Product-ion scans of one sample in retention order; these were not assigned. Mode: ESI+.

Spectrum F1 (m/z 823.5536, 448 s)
  140.0704,4%
  215.1280,4%
  233.1330,5%
  274.3078,4%
  360.1861,4%
  379.1616,3%
  381.2577,4%
  382.2491,5%
  393.1382,3%
  418.8913,4%
  455.2965,7%
  456.2161,3%
  456.3028,5%
  457.1379,3%
  459.4445,5%
  475.1637,4%
  517.4798,4%
  525.1870,6%
  527.2265,6%
  527.3188,100%
  527.4352,5%
  528.3236,29%
  529.3265,10%
  529.4049,5%
  565.4183,4%
  629.0974,4%
  706.4658,4%
  731.3512,4%

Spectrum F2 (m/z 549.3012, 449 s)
  104.9925,10%
  116.9907,13%
  129.0592,12%
  132.1009,11%
  135.1225,9%
  149.0163,12%
  149.0954,9%
  171.1328,10%
  226.9522,10%
  227.1649,9%
  233.1122,20%
  233.1513,9%
  238.9113,9%
  271.1432,10%
  275.1020,11%
  289.1821,9%
  347.2914,12%
  379.1688,100%
  379.4600,9%
  379.9868,10%
  380.1716,18%
  440.7873,11%
  447.1204,9%
  452.1831,9%
  469.2760,9%
  526.2903,9%
  529.4811,10%
  549.3045,9%

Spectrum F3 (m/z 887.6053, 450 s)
  132.1052,3%
  199.1123,4%
  242.0770,3%
  267.1537,4%
  277.1331,3%
  289.1174,3%
  291.0202,4%
  376.1711,3%
  383.2172,3%
  387.2125,3%
  393.2444,3%
  394.2858,3%
  426.5092,4%
  443.1102,3%
  455.2307,3%
  455.2985,100%
  456.3022,31%
  457.3038,11%
  460.2584,3%
  465.2189,3%
  472.7009,3%
  527.3162,4%
  550.3134,3%
  586.1432,3%
  631.3027,3%
  678.1689,3%
  720.3339,3%
  856.3243,3%

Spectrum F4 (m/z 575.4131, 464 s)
  109.0976,11%
  116.0701,14%
  132.9912,10%
  134.8708,10%
  140.9967,8%
  141.1054,9%
  156.9467,11%
  185.1501,14%
  252.0573,8%
  288.9490,14%
  319.9805,13%
  339.2331,11%
  343.9727,9%
  379.1659,8%
  385.1896,8%
  391.2096,12%
  406.1895,14%
  426.2637,9%
  441.8356,8%
  457.2404,10%
  462.0052,11%
  477.1553,7%
  497.2641,10%
  505.0118,9%
  543.3369,8%
  550.2025,8%
  573.3597,10%
  575.4101,100%

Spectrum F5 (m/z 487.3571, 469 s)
  164.9198,9%
  188.0743,10%
  201.0242,6%
  221.1524,8%
  228.1272,8%
  230.1071,7%
  231.1698,5%
  244.9369,5%
  288.2525,4%
  288.9008,9%
  315.9351,4%
  321.2439,9%
  322.2310,4%
  340.9919,7%
  369.2397,6%
  385.7232,10%
  402.2674,6%
  457.2094,4%
  482.8550,4%
  487.3618,100%

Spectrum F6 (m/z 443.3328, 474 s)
  61.8852,10%
  95.0467,7%
  95.0836,9%
  97.0985,8%
  109.0642,9%
  111.0810,8%
  129.0546,7%
  176.0644,7%
  179.1508,5%
  182.0226,8%
  221.9189,7%
  241.9564,9%
  249.1772,5%
  253.1784,34%
  257.1860,7%
  261.1287,7%
  271.9814,7%
  290.2813,7%
  303.0660,7%
  306.1539,5%
  338.9469,7%
  345.0495,8%
  366.9936,8%
  368.9078,5%
  380.3235,12%
  400.2449,4%
  440.1316,6%
  443.3320,100%

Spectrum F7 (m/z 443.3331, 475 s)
  65.0796,13%
  90.9767,11%
  95.0835,11%
  123.0774,10%
  133.1032,10%
  134.9697,10%
  135.0875,11%
  142.9505,12%
  161.1582,13%
  173.1355,9%
  175.0356,10%
  241.0696,8%
  248.9418,11%
  253.1812,17%
  254.1766,16%
  267.8628,15%
  279.8566,10%
  325.6910,11%
  332.9384,11%
  341.2012,9%
  372.0950,12%
  391.4052,12%
  399.2521,9%
  406.1283,16%
  426.2955,9%
  432.2512,8%
  440.3899,9%
  443.3375,100%

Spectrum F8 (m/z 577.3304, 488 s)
  104.9942,15%
  107.0370,6%
  135.0020,5%
  149.0149,5%
  175.1396,5%
  178.0190,6%
  203.0870,5%
  209.0424,5%
  235.0061,6%
  244.9027,6%
  245.1112,7%
  261.1404,7%
  286.6920,5%
  324.0964,6%
  327.0808,6%
  379.1678,100%
  380.1743,15%
  381.1685,5%
  382.1630,6%
  407.1384,5%
  407.1998,20%
  407.3029,5%
  408.2379,6%
  412.2607,5%
  434.4900,5%
  448.9034,6%
  575.4130,10%
  577.3245,15%

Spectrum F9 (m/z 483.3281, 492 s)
  110.0274,4%
  150.9993,4%
  176.9279,5%
  182.0493,5%
  191.0714,4%
  203.0757,4%
  211.1315,9%
  212.1350,4%
  214.9062,5%
  223.0633,6%
  239.1505,4%
  257.1317,6%
  267.1506,10%
  273.9716,4%
  285.0215,4%
  294.0665,4%
  295.1858,23%
  295.9121,6%
  296.1910,4%
  311.2461,6%
  314.1956,4%
  327.1744,4%
  340.1665,4%
  361.3787,4%
  374.1994,5%
  434.7843,5%
  480.3737,4%
  483.3273,100%

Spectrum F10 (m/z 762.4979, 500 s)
  58.9220,13%
  86.0582,9%
  157.1257,10%
  177.0470,10%
  184.0342,12%
  184.0719,100%
  185.0767,10%
  189.0681,10%
  246.9885,9%
  283.1854,11%
  318.9245,9%
  327.2248,10%
  340.1483,10%
  353.2697,10%
  429.2559,12%
  433.1652,13%
  441.2373,9%
  458.3197,10%
  466.9354,10%
  470.7103,10%
  491.0674,12%
  576.4979,9%
  589.5229,13%
  600.1493,10%
  667.0634,10%
  760.4827,10%
  760.5919,14%
  762.5005,28%

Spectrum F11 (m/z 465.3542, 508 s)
  83.9269,10%
  97.1063,11%
  102.0876,8%
  121.1006,11%
  121.9641,9%
  133.0941,7%
  154.9406,6%
  156.9464,8%
  158.0741,5%
  175.9879,8%
  184.8902,10%
  211.8196,9%
  243.0058,4%
  245.1612,10%
  311.3005,8%
  313.1184,10%
  324.7054,8%
  353.2338,12%
  354.2270,11%
  354.2644,7%
  366.9441,4%
  368.3524,15%
  391.1853,4%
  401.2318,5%
  447.2416,9%
  450.3370,4%
  463.2914,11%
  465.3552,100%

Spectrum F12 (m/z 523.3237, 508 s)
  133.0872,12%
  139.0347,9%
  180.0540,8%
  193.0856,10%
  194.0813,11%
  208.9909,11%
  211.1287,10%
  262.9791,12%
  313.2064,9%
  321.2115,8%
  327.0811,10%
  335.1824,28%
  336.1882,11%
  339.0128,8%
  355.2116,12%
  363.1762,9%
  379.9359,10%
  385.1732,10%
  407.2828,17%
  408.2828,17%
  408.3109,9%
  435.2116,9%
  464.2932,8%
  465.3518,11%
  466.3458,9%
  467.3480,11%
  520.2576,17%
  523.3192,100%

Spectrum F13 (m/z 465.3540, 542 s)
  80.9452,7%
  85.0653,7%
  117.9601,6%
  137.0796,6%
  137.0983,6%
  184.8904,6%
  184.9794,4%
  204.0572,5%
  215.9655,3%
  221.0668,5%
  227.1166,4%
  237.1474,4%
  242.1234,5%
  246.8480,4%
  252.8401,5%
  283.2591,4%
  300.8621,5%
  313.9385,6%
  327.2357,4%
  353.2270,13%
  365.1640,7%
  366.3274,6%
  366.8869,6%
  369.0872,3%
  423.2924,5%
  455.9736,4%
  462.4102,5%
  465.3558,100%

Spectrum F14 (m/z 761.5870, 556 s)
  93.0686,10%
  125.0090,9%
  135.0182,11%
  163.0082,8%
  166.0605,6%
  169.9823,7%
  182.8092,9%
  184.0739,100%
  185.0771,12%
  185.1091,6%
  194.9989,8%
  251.2336,6%
  282.2695,7%
  294.0018,6%
  311.2497,6%
  311.9339,7%
  401.1878,6%
  419.2569,8%
  421.2293,8%
  437.1918,7%
  491.7106,6%
  495.3983,6%
  564.4962,6%
  618.4073,7%
  619.5646,6%
  625.4918,6%
  723.5863,7%
  759.5905,9%

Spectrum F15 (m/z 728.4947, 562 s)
  95.0836,11%
  117.0914,21%
  120.9760,9%
  164.0226,8%
  165.1626,9%
  175.0951,8%
  175.1318,17%
  184.0711,22%
  186.1221,11%
  215.1512,12%
  286.8033,10%
  339.9688,10%
  472.7743,10%
  481.0662,9%
  513.0842,8%
  520.6769,8%
  587.0099,10%
  589.5110,32%
  590.5212,18%
  591.5324,56%
  595.2603,8%
  683.4666,12%
  685.4355,100%
  686.1648,12%
  686.4372,45%
  687.0577,9%
  687.4449,15%
  726.5004,22%

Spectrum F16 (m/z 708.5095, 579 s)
  97.0986,17%
  159.1032,16%
  186.1277,20%
  229.1436,18%
  242.8945,16%
  246.8389,15%
  272.1751,19%
  286.8405,15%
  291.2850,16%
  375.2236,17%
  441.2086,15%
  476.2954,15%
  495.2641,52%
  496.2741,19%
  549.4794,16%
  551.3281,62%
  552.3303,51%
  562.4584,15%
  563.4991,28%
  564.5019,31%
  565.5118,19%
  607.3895,80%
  608.3921,38%
  608.4509,20%
  663.4480,100%
  664.4599,30%
  665.4590,15%
  705.4806,20%

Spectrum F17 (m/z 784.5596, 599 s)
  67.0509,55%
  117.0921,48%
  145.0835,47%
  146.9138,45%
  159.1357,49%
  186.1264,100%
  200.1179,45%
  201.1287,57%
  215.1454,78%
  226.9520,65%
  233.1845,45%
  244.1673,50%
  273.1828,79%
  278.8402,60%
  291.2158,77%
  337.2874,52%
  369.7943,53%
  428.9062,45%
  465.3391,53%
  546.4358,57%
  576.3616,45%
  620.1790,45%
  670.6680,45%
  674.5244,55%
  723.4854,58%
  741.4387,46%
  777.0961,46%
  780.8412,64%

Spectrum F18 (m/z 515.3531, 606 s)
  158.9680,10%
  175.0330,10%
  176.0671,9%
  183.0782,15%
  184.8931,13%
  241.1069,10%
  242.1730,11%
  252.8718,10%
  257.2658,10%
  260.7852,11%
  262.8696,12%
  264.8426,9%
  285.2769,10%
  289.2899,11%
  294.7012,17%
  311.2990,13%
  332.1557,11%
  384.3428,11%
  427.8077,10%
  444.8151,10%
  455.3373,11%
  457.2907,13%
  459.1844,10%
  467.4427,13%
  488.3710,9%
  513.3602,13%
  513.4122,100%
  515.3555,28%

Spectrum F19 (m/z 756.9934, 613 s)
  87.0430,29%
  128.0943,17%
  164.0074,16%
  190.9123,21%
  191.0194,22%
  193.1423,18%
  200.1211,37%
  203.1316,44%
  229.1354,16%
  233.1735,42%
  259.1633,20%
  262.9792,17%
  287.1334,17%
  287.1878,19%
  316.2041,20%
  319.2103,16%
  319.2763,25%
  397.2797,16%
  456.3478,18%
  482.7770,18%
  516.3135,19%
  516.9596,19%
  597.7949,16%
  617.5052,22%
  647.3934,17%
  690.9537,19%
  754.5253,31%
  756.9935,100%

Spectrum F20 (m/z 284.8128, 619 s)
  75.0319,13%
  82.9501,15%
  92.0475,12%
  102.9593,14%
  105.0291,9%
  119.9572,12%
  129.8735,14%
  130.0661,8%
  132.1077,13%
  139.9341,10%
  146.0611,20%
  147.0702,21%
  147.0971,14%
  158.8601,9%
  168.0804,11%
  173.1018,11%
  174.0521,13%
  175.0634,71%
  176.0687,11%
  186.0549,100%
  186.0948,11%
  187.0561,19%
  188.0674,57%
  189.0793,15%
  202.0576,8%
  202.0817,35%
  216.0973,10%
  233.8925,11%

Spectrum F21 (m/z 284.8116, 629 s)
  71.1049,14%
  99.1243,13%
  100.1145,11%
  101.0656,14%
  119.0636,12%
  132.0433,14%
  133.0755,16%
  146.0609,27%
  146.0785,9%
  147.0676,11%
  148.0481,6%
  148.0674,12%
  159.0651,8%
  160.0746,11%
  161.0444,8%
  174.0546,7%
  175.0619,69%
  176.0694,8%
  184.0744,11%
  186.0550,100%
  186.0946,17%
  187.0576,10%
  188.0703,45%
  189.0787,10%
  198.0894,14%
  200.0723,14%
  202.0852,18%
  240.1657,10%

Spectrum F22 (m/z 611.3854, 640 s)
  87.0478,16%
  90.9749,17%
  162.0428,15%
  162.9094,20%
  218.9557,18%
  226.9490,31%
  281.2939,28%
  282.2769,19%
  293.2084,13%
  299.3040,52%
  300.3074,27%
  309.3324,26%
  325.2861,15%
  327.3384,34%
  336.9882,14%
  337.9560,15%
  342.8708,14%
  377.9779,14%
  492.1477,18%
  553.3760,15%
  565.5634,100%
  566.1511,14%
  566.5647,20%
  567.5738,36%
  590.4010,14%
  608.4035,14%
  609.2619,18%
  609.4047,14%

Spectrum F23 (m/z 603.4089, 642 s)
  96.9223,15%
  132.9888,15%
  174.0498,15%
  175.0347,15%
  176.0672,11%
  181.0799,13%
  181.9503,11%
  185.8864,12%
  210.0528,15%
  216.9235,11%
  255.1499,14%
  310.1673,11%
  334.8204,11%
  359.6505,12%
  361.2281,11%
  371.1911,12%
  373.1508,14%
  379.3822,12%
  392.2872,15%
  434.9797,11%
  448.7146,15%
  469.3402,11%
  525.8203,15%
  558.4956,12%
  564.3741,17%
  565.4514,11%
  601.4465,12%
  603.4010,100%

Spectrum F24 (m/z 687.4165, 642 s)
  87.0450,13%
  95.0914,17%
  131.0330,13%
  135.1096,11%
  151.1119,13%
  155.0050,12%
  164.0087,17%
  211.2444,11%
  237.2180,11%
  268.1463,12%
  302.0081,11%
  312.0432,11%
  324.9814,11%
  360.0162,11%
  385.2281,11%
  431.2397,12%
  453.8286,11%
  523.4731,14%
  545.4637,17%
  546.4405,12%
  549.4924,100%
  550.4936,24%
  626.9202,14%
  684.4478,16%
  684.5466,12%
  685.4431,11%
  685.4659,22%
  687.4117,88%

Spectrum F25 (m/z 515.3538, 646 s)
  169.0434,13%
  175.0295,15%
  176.0322,17%
  176.0667,14%
  177.0132,13%
  182.0903,12%
  216.1649,16%
  235.0527,11%
  245.8660,13%
  251.8052,13%
  252.8599,17%
  255.0934,16%
  257.2762,22%
  328.9580,13%
  330.9585,11%
  369.2642,16%
  384.2426,13%
  397.3363,14%
  413.2802,14%
  426.7910,16%
  443.9699,15%
  445.2735,16%
  469.3242,14%
  472.8061,14%
  475.8324,16%
  507.4367,12%
  513.4193,24%
  515.3541,100%

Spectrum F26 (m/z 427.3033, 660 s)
  46.9646,10%
  90.9745,24%
  123.1197,14%
  134.0134,12%
  158.9605,10%
  163.0570,12%
  176.0675,12%
  184.8906,8%
  215.1401,11%
  226.9477,28%
  233.9840,9%
  259.1415,14%
  267.1224,10%
  289.9841,9%
  294.2448,11%
  294.9476,10%
  297.2086,9%
  302.3301,10%
  303.3056,8%
  310.1328,14%
  324.3266,8%
  344.1462,11%
  359.1386,9%
  360.9983,9%
  381.2554,13%
  388.9993,10%
  409.3972,11%
  427.3025,100%

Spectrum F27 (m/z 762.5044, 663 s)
  87.0478,18%
  149.9047,19%
  158.9678,20%
  177.1239,17%
  200.1208,22%
  216.1644,18%
  226.9512,45%
  233.1724,16%
  242.2938,16%
  244.1539,20%
  255.1518,16%
  277.2227,23%
  287.1773,22%
  339.2107,18%
  358.1291,16%
  367.2643,16%
  422.9248,16%
  456.9169,17%
  488.9029,17%
  489.5053,18%
  498.9761,17%
  535.3907,15%
  541.1837,18%
  562.0624,15%
  596.4739,15%
  760.4123,15%
  760.4865,75%
  762.4977,100%

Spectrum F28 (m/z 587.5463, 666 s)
  90.9763,5%
  102.1216,6%
  147.9975,6%
  149.0149,5%
  157.0808,5%
  175.1291,5%
  177.0522,5%
  216.9216,7%
  217.0915,6%
  226.9487,7%
  270.9618,4%
  281.2950,4%
  380.9863,5%
  382.8861,6%
  384.1085,5%
  422.2212,5%
  458.7707,5%
  459.7932,4%
  472.6658,5%
  486.7726,5%
  519.2485,4%
  523.3881,5%
  525.1359,5%
  526.4350,5%
  540.4938,4%
  565.3984,6%
  585.5172,8%
  587.5466,100%

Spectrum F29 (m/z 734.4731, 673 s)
  158.9677,22%
  182.8927,28%
  186.1249,34%
  216.9600,23%
  226.9529,34%
  311.9272,21%
  352.7731,22%
  363.9117,26%
  368.8698,23%
  389.2455,22%
  393.9268,33%
  430.9130,23%
  445.8135,28%
  459.0226,26%
  475.0811,23%
  530.8968,21%
  530.9564,21%
  547.3981,21%
  552.0591,23%
  591.5287,39%
  592.5253,29%
  594.2957,24%
  597.4708,21%
  615.5686,23%
  663.4440,21%
  696.4603,21%
  730.9853,21%
  734.4731,100%

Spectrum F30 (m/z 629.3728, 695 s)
  175.0324,7%
  176.0649,7%
  191.0254,7%
  192.0350,8%
  200.9516,6%
  226.9480,6%
  230.9863,6%
  234.8911,7%
  258.9559,7%
  326.8878,8%
  332.9395,6%
  354.9017,14%
  368.3668,6%
  373.1208,8%
  377.0285,7%
  394.2354,8%
  428.9813,7%
  441.1885,7%
  475.2989,7%
  545.1784,6%
  559.5119,6%
  571.3198,7%
  607.7381,7%
  611.3307,8%
  619.7497,7%
  626.7672,6%
  627.6783,7%
  629.3720,100%

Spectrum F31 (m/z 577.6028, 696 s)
  109.1061,11%
  135.8493,8%
  158.9607,11%
  203.1048,8%
  220.8164,8%
  224.9744,11%
  226.9646,10%
  234.0450,12%
  250.9164,9%
  265.2512,8%
  296.3318,12%
  311.3175,9%
  313.0527,8%
  319.0145,8%
  323.3073,11%
  336.3312,23%
  372.1003,8%
  390.9940,9%
  425.1610,9%
  452.8986,11%
  461.8820,8%
  464.9117,8%
  465.1775,8%
  509.1847,9%
  561.2252,8%
  575.4045,17%
  575.4950,10%
  577.6012,100%

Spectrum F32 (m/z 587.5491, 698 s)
  90.9776,13%
  134.0410,9%
  135.0025,7%
  148.0366,6%
  158.0145,8%
  158.9603,7%
  162.0537,7%
  176.0639,12%
  184.8844,8%
  194.0263,7%
  199.1324,7%
  204.0690,6%
  216.9241,12%
  226.9561,11%
  283.1828,6%
  287.0161,6%
  296.1916,6%
  323.9543,9%
  361.1493,6%
  415.2704,7%
  446.5030,8%
  447.2552,8%
  455.3127,10%
  459.3230,7%
  560.8527,7%
  565.3813,8%
  584.4997,6%
  587.5497,100%

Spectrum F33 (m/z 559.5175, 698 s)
  89.0701,14%
  105.0720,13%
  158.9642,22%
  162.0492,15%
  162.9982,14%
  216.9265,12%
  252.8849,12%
  252.9640,12%
  257.2504,12%
  288.1623,12%
  288.9592,12%
  296.9173,14%
  298.8765,12%
  352.7962,11%
  373.0592,11%
  413.2433,11%
  428.3062,11%
  429.1582,11%
  463.8788,12%
  484.1855,12%
  501.4979,12%
  511.9692,12%
  513.3375,12%
  515.3284,19%
  535.7411,11%
  541.1151,12%
  556.3797,11%
  559.5151,100%

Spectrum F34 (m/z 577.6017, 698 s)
  90.9811,15%
  130.0866,10%
  135.1157,9%
  161.0123,10%
  164.1528,12%
  177.1189,10%
  181.9506,9%
  216.9223,16%
  244.0487,9%
  251.8712,10%
  254.2810,10%
  284.8099,9%
  296.3296,13%
  336.3230,38%
  336.3717,10%
  337.3333,12%
  341.1949,11%
  351.0062,10%
  402.9388,9%
  462.9288,9%
  464.8255,12%
  511.3846,9%
  557.5160,9%
  573.9265,9%
  574.3631,9%
  575.4073,15%
  575.4531,12%
  577.6053,100%

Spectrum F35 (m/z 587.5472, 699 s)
  95.0838,7%
  138.9061,7%
  148.9378,8%
  158.9629,12%
  175.0297,8%
  176.0728,9%
  184.9853,11%
  203.8959,7%
  226.9617,7%
  226.9854,9%
  232.0025,7%
  247.9837,8%
  254.1669,8%
  255.1694,7%
  265.0017,8%
  271.8903,7%
  278.1375,8%
  283.1662,7%
  284.9755,10%
  288.1961,7%
  314.0396,10%
  336.3214,7%
  354.9690,8%
  457.2960,8%
  497.3619,8%
  519.2458,10%
  584.5335,8%
  587.5490,100%

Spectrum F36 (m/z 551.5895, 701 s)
  90.9790,12%
  148.9380,10%
  153.1549,15%
  157.0940,11%
  158.9583,19%
  174.0477,10%
  176.0625,12%
  193.2438,11%
  216.9286,12%
  219.0918,12%
  226.9601,16%
  244.2914,10%
  257.2700,11%
  269.9994,11%
  279.0072,10%
  279.9709,10%
  296.0416,14%
  296.3297,12%
  301.2151,10%
  310.3120,30%
  412.4120,11%
  441.2726,12%
  445.6682,12%
  480.5189,10%
  505.4508,12%
  535.5305,10%
  549.5137,12%
  551.5877,100%

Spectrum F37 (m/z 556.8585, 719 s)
  88.0762,47%
  91.0164,53%
  132.0981,53%
  158.9681,55%
  178.1248,58%
  181.9444,62%
  200.8238,53%
  216.9231,58%
  218.9139,51%
  219.9417,55%
  226.9493,54%
  239.0702,54%
  242.8410,52%
  254.2513,70%
  269.0219,58%
  282.2857,55%
  285.0144,57%
  287.0383,48%
  324.8981,100%
  327.6811,49%
  328.1418,75%
  329.0319,67%
  354.0541,48%
  355.1284,52%
  356.0768,69%
  384.2794,47%
  538.3278,54%
  554.6014,64%

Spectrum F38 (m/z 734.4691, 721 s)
  53.9209,14%
  134.9974,13%
  226.9480,43%
  227.9596,16%
  242.2843,16%
  258.2006,14%
  362.9237,15%
  363.9264,13%
  402.8299,14%
  402.9456,13%
  422.8097,16%
  427.2030,15%
  429.2104,13%
  430.9114,19%
  440.0186,15%
  459.1711,13%
  525.9335,14%
  527.2564,14%
  530.8962,12%
  559.8251,17%
  566.8790,13%
  591.8405,14%
  597.4978,19%
  629.8046,18%
  695.4578,15%
  699.7227,12%
  731.5112,16%
  734.4686,100%

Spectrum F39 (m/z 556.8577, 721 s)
  80.9523,37%
  90.9759,76%
  107.9624,42%
  133.0069,36%
  148.0434,37%
  162.0465,30%
  186.8930,30%
  200.9453,29%
  214.9936,29%
  216.9212,47%
  223.9727,26%
  226.9490,100%
  252.8747,35%
  259.1118,34%
  272.1550,35%
  280.2624,27%
  285.2867,27%
  286.9882,36%
  321.9991,35%
  326.7466,33%
  386.1294,29%
  405.1833,42%
  414.2732,30%
  457.2944,32%
  512.4040,29%
  532.1569,40%
  553.8373,32%
  554.3541,39%

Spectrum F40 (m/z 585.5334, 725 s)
  107.9628,16%
  121.1009,20%
  147.0057,18%
  158.9806,21%
  171.1200,18%
  176.0676,36%
  186.8882,21%
  186.9860,15%
  226.9525,17%
  243.9184,17%
  257.1229,14%
  281.2893,14%
  282.2780,43%
  312.0438,19%
  353.3364,15%
  358.1861,16%
  417.2173,15%
  445.2606,16%
  447.2343,15%
  457.1685,15%
  460.2339,19%
  467.5125,18%
  471.1646,16%
  484.2993,19%
  573.2029,22%
  582.3682,15%
  582.8834,18%
  585.5329,100%

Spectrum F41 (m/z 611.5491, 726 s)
  135.0005,13%
  158.9672,11%
  158.9935,11%
  159.1314,11%
  161.9676,18%
  175.0300,15%
  176.0617,13%
  200.9464,11%
  226.9552,16%
  238.9489,12%
  241.0122,14%
  242.9078,11%
  270.9771,12%
  275.0468,13%
  282.2810,19%
  282.3077,16%
  283.2744,13%
  286.2090,11%
  300.3189,11%
  303.1263,11%
  327.3363,12%
  414.9393,14%
  479.0909,12%
  486.0519,14%
  543.7925,12%
  564.5463,20%
  588.3716,12%
  611.5514,100%

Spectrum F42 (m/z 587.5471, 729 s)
  99.0812,11%
  132.9864,14%
  140.0751,10%
  158.9666,15%
  167.0741,10%
  175.0399,14%
  176.0639,12%
  188.0309,11%
  199.1348,13%
  205.1549,12%
  216.9214,21%
  226.9532,23%
  229.0472,12%
  245.9494,10%
  282.7008,10%
  284.8977,10%
  311.2886,11%
  312.9392,13%
  314.9752,12%
  382.9644,10%
  383.9065,11%
  450.9533,10%
  461.3724,10%
  518.1898,10%
  585.1957,20%
  585.5300,51%
  585.6912,12%
  587.5449,100%

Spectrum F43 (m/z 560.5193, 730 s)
  101.0578,24%
  135.0039,27%
  162.0508,40%
  162.9982,23%
  199.1348,25%
  200.9540,24%
  205.9101,26%
  211.2068,28%
  216.9254,26%
  218.0066,25%
  226.9490,46%
  227.9594,36%
  270.9138,26%
  279.2320,24%
  282.2030,25%
  291.1085,33%
  308.2935,25%
  333.2181,33%
  336.3243,29%
  354.9717,26%
  458.2776,26%
  459.2824,28%
  478.1191,28%
  495.4121,24%
  515.3146,31%
  519.2584,26%
  558.4405,43%
  560.5186,100%

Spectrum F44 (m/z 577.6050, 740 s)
  127.0550,9%
  138.9062,10%
  176.0676,10%
  179.0370,9%
  179.1381,12%
  181.9668,11%
  184.0969,11%
  213.0169,9%
  218.9163,10%
  218.9475,11%
  270.9800,9%
  296.0447,10%
  296.3303,27%
  297.3665,12%
  298.9661,9%
  312.0299,10%
  336.3254,43%
  337.3253,9%
  341.2098,9%
  382.9966,10%
  407.9146,9%
  419.7756,12%
  461.3693,10%
  560.5707,12%
  574.3727,10%
  575.3680,15%
  575.4085,15%
  577.6050,100%

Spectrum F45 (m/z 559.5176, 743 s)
  90.9731,10%
  148.0342,9%
  148.9571,8%
  158.9679,21%
  158.9981,9%
  162.0659,9%
  163.0518,9%
  175.0323,8%
  176.0645,9%
  207.0216,9%
  216.9225,9%
  226.9539,16%
  238.9760,12%
  252.9956,10%
  260.1536,10%
  267.8375,8%
  279.1993,11%
  299.0311,13%
  352.1020,10%
  428.9811,8%
  430.9391,10%
  489.4180,9%
  514.3198,9%
  515.3209,22%
  536.3509,10%
  557.4331,12%
  557.4941,9%
  559.5200,100%

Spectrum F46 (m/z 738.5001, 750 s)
  117.9492,12%
  120.9662,22%
  145.0809,11%
  146.0018,14%
  158.9632,26%
  164.0083,100%
  165.0041,13%
  176.0624,14%
  226.9512,30%
  242.9169,11%
  319.3434,11%
  545.3621,13%
  547.4857,11%
  553.3716,11%
  575.5042,24%
  577.5113,34%
  597.4858,27%
  598.4893,18%
  599.4947,37%
  695.4623,38%
  696.4625,20%
  697.4750,21%
  734.0888,12%
  735.4598,55%
  735.5261,12%
  736.4731,61%
  736.7411,14%
  738.5029,23%

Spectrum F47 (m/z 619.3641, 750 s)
  158.9637,11%
  162.0502,9%
  173.0177,10%
  176.0707,12%
  192.0426,11%
  193.1213,9%
  216.9275,11%
  226.9520,24%
  242.2779,12%
  244.8498,10%
  264.9231,8%
  276.0484,12%
  280.8850,9%
  337.3564,10%
  346.9868,11%
  352.8884,9%
  371.1483,8%
  389.2646,10%
  412.8420,9%
  475.3622,8%
  488.3923,9%
  573.3624,16%
  578.9886,9%
  616.0907,9%
  616.5817,9%
  617.4236,9%
  617.6015,9%
  619.3680,100%

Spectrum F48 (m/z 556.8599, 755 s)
  90.9918,29%
  107.0246,33%
  155.0692,30%
  158.9599,28%
  175.0308,39%
  176.0632,61%
  184.8878,29%
  189.0625,39%
  215.9828,32%
  216.9184,63%
  218.9185,42%
  226.9566,100%
  258.0281,24%
  258.8942,30%
  282.9645,37%
  283.2622,26%
  303.1142,45%
  327.1959,26%
  350.9977,26%
  358.3391,29%
  390.1516,23%
  513.3404,30%
  536.8674,30%
  553.5914,30%
  553.6288,28%
  554.3635,68%
  554.6116,33%
  554.7052,32%

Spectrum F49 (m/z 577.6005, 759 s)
  109.0993,12%
  115.9626,17%
  157.0682,13%
  172.9862,12%
  174.9580,11%
  176.0643,12%
  177.0652,13%
  205.0605,14%
  216.9240,11%
  218.9228,12%
  248.0014,15%
  296.3398,13%
  304.0110,12%
  307.9368,13%
  308.9690,17%
  313.3571,15%
  316.0514,13%
  332.1658,16%
  336.3254,19%
  337.3252,23%
  371.2437,13%
  428.3085,12%
  557.4939,18%
  571.8305,13%
  575.3817,17%
  575.4112,16%
  575.8687,14%
  577.6014,100%

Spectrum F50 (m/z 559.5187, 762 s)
  80.9454,10%
  90.9780,16%
  110.0361,14%
  125.0217,11%
  148.9305,13%
  150.9826,14%
  157.1236,13%
  158.0220,11%
  158.9661,23%
  162.0456,14%
  176.0701,10%
  177.1691,13%
  190.9209,11%
  216.9211,25%
  218.9590,13%
  226.9524,16%
  227.9478,11%
  228.9664,11%
  230.0355,13%
  232.9512,10%
  353.8312,14%
  356.9718,12%
  379.2124,12%
  489.4356,12%
  515.3184,29%
  516.3090,12%
  555.3345,10%
  559.5143,100%

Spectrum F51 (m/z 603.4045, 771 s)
  135.0021,14%
  160.9741,13%
  176.0644,9%
  202.0064,10%
  226.9519,10%
  232.9082,8%
  243.9332,13%
  253.1531,10%
  282.8210,10%
  302.0148,12%
  308.9289,14%
  311.1165,11%
  322.3418,8%
  323.3527,11%
  334.9511,10%
  397.1289,13%
  469.8309,12%
  484.0181,8%
  537.3912,100%
  538.3963,40%
  539.4014,16%
  558.5045,13%
  600.5534,16%
  600.6024,8%
  601.4643,11%
  601.5089,18%
  601.6312,10%
  603.4067,45%

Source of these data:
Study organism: Homo sapiens
Instrument: maXis
Preparation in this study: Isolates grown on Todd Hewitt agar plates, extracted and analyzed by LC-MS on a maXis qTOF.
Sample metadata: medium: Todd Hewitt agar; material: clinical isolate from cystic fibrosis patient
Title: CF Strains Todd Hewitt Agar
